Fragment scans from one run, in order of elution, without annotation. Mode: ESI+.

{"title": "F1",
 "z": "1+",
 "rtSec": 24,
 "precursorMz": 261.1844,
 "peak_list": {"135.9875": 19,"149.0233": 268,"150.0280": 28,"163.1127": 20,"205.1253": 93,"261.1845": 1000}}

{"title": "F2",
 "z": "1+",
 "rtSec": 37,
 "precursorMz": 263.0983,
 "peak_list": {"84.9601": 85,"103.0242": 81,"147.0500": 213,"165.0608": 84,"170.9964": 81,"189.0069": 90,"191.0761": 263,"217.0918": 1000,"218.0937": 250,"218.9833": 652,"219.0932": 134,"235.1024": 102,"241.9973": 84,"257.9743": 81}}

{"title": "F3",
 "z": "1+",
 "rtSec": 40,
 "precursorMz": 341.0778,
 "peak_list": {"84.9609": 50,"87.0452": 76,"147.0514": 83,"163.0765": 48,"191.0790": 147,"201.0452": 50,"204.9350": 46,"217.0948": 193,"218.0967": 50,"224.9421": 82,"261.1329": 1000,"262.1248": 245,"263.1201": 138,"341.0752": 518}}

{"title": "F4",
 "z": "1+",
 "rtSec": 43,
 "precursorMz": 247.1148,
 "peak_list": {"84.9602": 48,"86.0969": 36,"132.1019": 32,"173.0486": 22,"191.0591": 22,"201.1232": 28,"215.0888": 1000,"216.0921": 108,"219.0535": 21,"247.1147": 576}}

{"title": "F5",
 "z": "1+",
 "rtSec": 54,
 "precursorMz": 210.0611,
 "peak_list": {"143.0552": 141,"161.0657": 167,"166.0713": 102,"167.0703": 137,"169.0192": 55,"184.0818": 101,"187.0297": 239,"187.0475": 660,"188.0465": 142,"189.0455": 113,"205.0554": 1000,"206.0571": 217,"207.0565": 111,"210.0607": 213}}

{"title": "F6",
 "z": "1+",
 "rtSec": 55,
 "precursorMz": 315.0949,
 "peak_list": {"87.0445": 200,"149.0596": 477,"185.0120": 198,"187.0476": 331,"203.0225": 820,"205.0555": 541,"209.1021": 194,"221.0330": 437,"227.1125": 364,"253.0920": 679,"254.0940": 206,"271.1034": 184,"289.0083": 188,"315.0929": 1000}}

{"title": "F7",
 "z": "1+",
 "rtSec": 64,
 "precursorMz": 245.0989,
 "peak_list": {"84.9610": 48,"104.0722": 22,"147.0346": 18,"199.0640": 283,"200.0705": 30,"215.0925": 20,"217.0451": 28,"217.0745": 415,"218.0814": 42,"221.9308": 54,"227.0583": 83,"228.1598": 30,"235.0851": 39,"245.0991": 1000}}

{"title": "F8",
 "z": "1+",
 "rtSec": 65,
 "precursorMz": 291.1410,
 "peak_list": {"123.0442": 36,"139.0389": 62,"160.0601": 26,"177.0432": 24,"221.0695": 27,"246.9943": 41,"247.0850": 23,"259.1149": 1000,"260.1183": 129,"265.0049": 111,"291.1409": 543}}

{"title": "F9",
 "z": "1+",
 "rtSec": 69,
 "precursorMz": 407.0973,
 "peak_list": {"89.0610": 39,"123.0451": 15,"133.0870": 24,"142.9396": 13,"151.0401": 28,"239.0890": 14,"283.1752": 92,"287.1461": 160,"288.1538": 11,"303.0854": 73,"304.0971": 34,"327.1445": 42,"328.2379": 43,"407.0954": 1000}}

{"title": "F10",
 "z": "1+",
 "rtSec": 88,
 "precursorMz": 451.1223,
 "peak_list": {"85.0296": 37,"89.0611": 44,"123.0441": 178,"133.0870": 18,"139.0389": 270,"142.9402": 19,"147.0456": 60,"151.0408": 46,"165.0567": 63,"291.0908": 80,"303.0915": 50,"331.1725": 177,"371.1716": 22,"451.1216": 1000}}

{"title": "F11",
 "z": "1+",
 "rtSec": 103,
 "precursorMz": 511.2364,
 "peak_list": {"89.0606": 28,"139.0401": 15,"140.0699": 44,"185.0831": 38,"349.1437": 30,"349.1829": 717,"350.1865": 133,"493.1336": 104,"511.2357": 1000}}

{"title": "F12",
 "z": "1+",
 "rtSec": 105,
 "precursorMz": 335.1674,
 "peak_list": {"303.1409": 1000,"304.1442": 166,"335.1670": 508}}

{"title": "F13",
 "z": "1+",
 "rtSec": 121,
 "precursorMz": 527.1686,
 "peak_list": {"89.0609": 32,"140.0694": 16,"185.0435": 19,"211.0753": 55,"220.0708": 66,"221.0801": 32,"311.1310": 17,"329.0838": 106,"383.1364": 49,"393.2084": 165,"465.1743": 100,"467.1523": 53,"468.1662": 15,"527.1728": 1000}}

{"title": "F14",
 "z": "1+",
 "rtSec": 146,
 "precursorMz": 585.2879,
 "peak_list": {"86.0976": 5,"87.0454": 8,"89.0601": 22,"133.0874": 12,"151.0408": 9,"181.0494": 30,"184.0758": 6,"233.0728": 9,"251.0830": 5,"567.2945": 11,"585.2881": 1000}}

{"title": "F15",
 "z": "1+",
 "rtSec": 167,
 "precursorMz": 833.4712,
 "peak_list": {"833.4702": 1000}}

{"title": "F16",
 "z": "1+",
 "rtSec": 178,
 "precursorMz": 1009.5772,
 "peak_list": {"1009.5747": 1000}}

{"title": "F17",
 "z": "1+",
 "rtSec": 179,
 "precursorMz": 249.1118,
 "peak_list": {"105.0338": 174,"119.0857": 101,"131.0855": 135,"145.1009": 76,"156.9953": 81,"159.0803": 186,"161.0957": 87,"187.0751": 161,"189.0909": 103,"191.1062": 72,"204.0780": 90,"230.0695": 97,"231.1015": 83,"249.1157": 1000}}

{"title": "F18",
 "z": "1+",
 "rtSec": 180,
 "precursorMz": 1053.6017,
 "peak_list": {"1053.6005": 1000}}

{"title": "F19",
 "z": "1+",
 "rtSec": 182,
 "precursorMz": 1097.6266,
 "peak_list": {"735.5758": 5,"1097.6273": 1000}}

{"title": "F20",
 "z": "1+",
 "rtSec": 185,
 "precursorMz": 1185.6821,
 "peak_list": {"586.5500": 6,"842.1682": 7,"1095.5634": 7,"1185.6788": 1000}}

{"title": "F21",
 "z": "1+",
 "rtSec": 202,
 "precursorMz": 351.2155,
 "peak_list": {"93.0702": 30,"95.0859": 32,"99.0444": 52,"107.0856": 31,"109.0649": 36,"123.0804": 38,"125.0963": 38,"133.1013": 26,"135.0804": 28,"147.1167": 26,"153.0910": 35,"167.1064": 31,"333.2108": 33,"351.2137": 1000}}

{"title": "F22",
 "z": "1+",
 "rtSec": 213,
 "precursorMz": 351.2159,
 "peak_list": {"81.0704": 86,"91.0547": 106,"93.0703": 92,"95.0859": 100,"99.0444": 113,"107.0858": 105,"123.0820": 96,"149.0961": 92,"167.1064": 99,"183.1017": 104,"209.1202": 124,"293.1740": 161,"333.2114": 110,"351.2138": 1000}}

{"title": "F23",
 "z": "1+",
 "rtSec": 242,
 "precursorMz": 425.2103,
 "peak_list": {"81.0704": 23,"89.0601": 42,"95.0859": 39,"99.0444": 24,"101.0600": 1000,"107.0858": 24,"117.0912": 38,"125.0961": 28,"133.0860": 28,"159.1014": 29,"181.0835": 26,"211.0939": 36,"267.1201": 32,"425.2126": 542}}

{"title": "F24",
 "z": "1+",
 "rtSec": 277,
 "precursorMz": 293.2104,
 "peak_list": {"81.0704": 383,"93.0703": 338,"95.0495": 332,"95.0859": 343,"107.0494": 310,"107.0858": 462,"109.1014": 288,"119.0856": 287,"121.1012": 311,"133.1011": 337,"137.0961": 277,"149.0959": 459,"151.1136": 417,"275.1999": 1000}}

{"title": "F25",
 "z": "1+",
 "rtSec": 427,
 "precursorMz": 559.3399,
 "peak_list": {"89.0612": 62,"95.0495": 63,"117.0925": 47,"127.0213": 47,"128.9245": 74,"149.0960": 58,"204.9539": 99,"222.9645": 686,"223.9673": 53,"261.0168": 38,"279.0269": 1000,"280.0299": 143,"281.0284": 70,"335.0899": 158}}

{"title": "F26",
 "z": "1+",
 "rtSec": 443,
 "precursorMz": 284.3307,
 "peak_list": {"268.2999": 11,"284.3307": 1000}}

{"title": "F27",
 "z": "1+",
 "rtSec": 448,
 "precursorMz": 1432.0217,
 "peak_list": {"153.8341": 21,"220.9818": 25,"244.8765": 29,"628.9388": 25,"1432.0229": 1000}}

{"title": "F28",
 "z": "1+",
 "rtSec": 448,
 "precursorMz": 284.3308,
 "peak_list": {"268.2994": 8,"284.3306": 1000}}

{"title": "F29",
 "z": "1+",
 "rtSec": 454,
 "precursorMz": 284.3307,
 "peak_list": {"85.1017": 5,"268.3002": 7,"284.3306": 1000}}

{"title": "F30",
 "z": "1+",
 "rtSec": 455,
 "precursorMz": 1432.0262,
 "peak_list": {"115.1120": 10,"171.2110": 8,"173.1545": 16,"174.1575": 12,"288.0701": 10,"295.8620": 10,"1432.0243": 1000}}

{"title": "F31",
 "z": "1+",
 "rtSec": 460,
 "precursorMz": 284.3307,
 "peak_list": {"80.9484": 6,"268.2993": 6,"284.3306": 1000}}

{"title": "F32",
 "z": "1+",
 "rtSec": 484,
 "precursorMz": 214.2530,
 "peak_list": {"84.9603": 51,"113.9648": 24,"131.9313": 26,"149.9404": 56,"151.9397": 26,"157.0281": 34,"158.9295": 25,"172.9787": 21,"176.9382": 51,"192.9508": 13,"193.0051": 11,"194.9513": 10,"204.9354": 12,"214.2527": 1000}}

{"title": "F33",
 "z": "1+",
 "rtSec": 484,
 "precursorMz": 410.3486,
 "peak_list": {"85.1023": 201,"89.0602": 1000,"90.0640": 52,"126.8908": 41,"133.0858": 692,"138.9129": 41,"177.1144": 78,"239.1524": 452,"272.3244": 45,"393.3275": 234,"394.3280": 65,"400.9820": 61}}

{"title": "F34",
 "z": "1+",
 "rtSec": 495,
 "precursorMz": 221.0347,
 "peak_list": {"90.9771": 266,"91.0553": 27,"119.0507": 173,"139.9639": 24,"153.9818": 24,"154.0288": 121,"163.0406": 30,"174.9868": 63,"178.1224": 161,"198.0183": 1000,"198.9807": 24,"199.0228": 44,"200.0165": 293,"221.0380": 69}}

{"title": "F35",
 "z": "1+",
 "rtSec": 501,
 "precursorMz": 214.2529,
 "peak_list": {"84.9611": 44,"95.0868": 12,"149.9412": 14,"157.0264": 59,"158.9293": 14,"172.9788": 12,"174.9946": 10,"176.9410": 45,"190.9892": 12,"192.9478": 89,"193.0059": 42,"194.9507": 11,"203.9410": 10,"214.2526": 1000}}

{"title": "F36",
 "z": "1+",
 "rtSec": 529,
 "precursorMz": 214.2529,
 "peak_list": {"83.0866": 14,"84.9611": 55,"95.0863": 22,"100.0091": 11,"101.1391": 11,"140.1596": 13,"157.0279": 107,"158.9301": 15,"176.9405": 19,"190.9888": 14,"192.9486": 89,"193.0058": 50,"201.9252": 16,"214.2526": 1000}}

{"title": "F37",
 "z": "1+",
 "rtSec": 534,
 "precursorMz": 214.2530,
 "peak_list": {"81.0343": 11,"84.9610": 74,"95.0867": 25,"157.0258": 124,"159.8735": 13,"176.9405": 20,"192.9511": 111,"194.9528": 16,"214.2527": 1000}}

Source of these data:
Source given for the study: environmental samples
Mass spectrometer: Q Exactive
Extract: 50% ethanol swab
Material: surface swab
Setting: roommates apartment
Project: MS Human Habitat Group 4
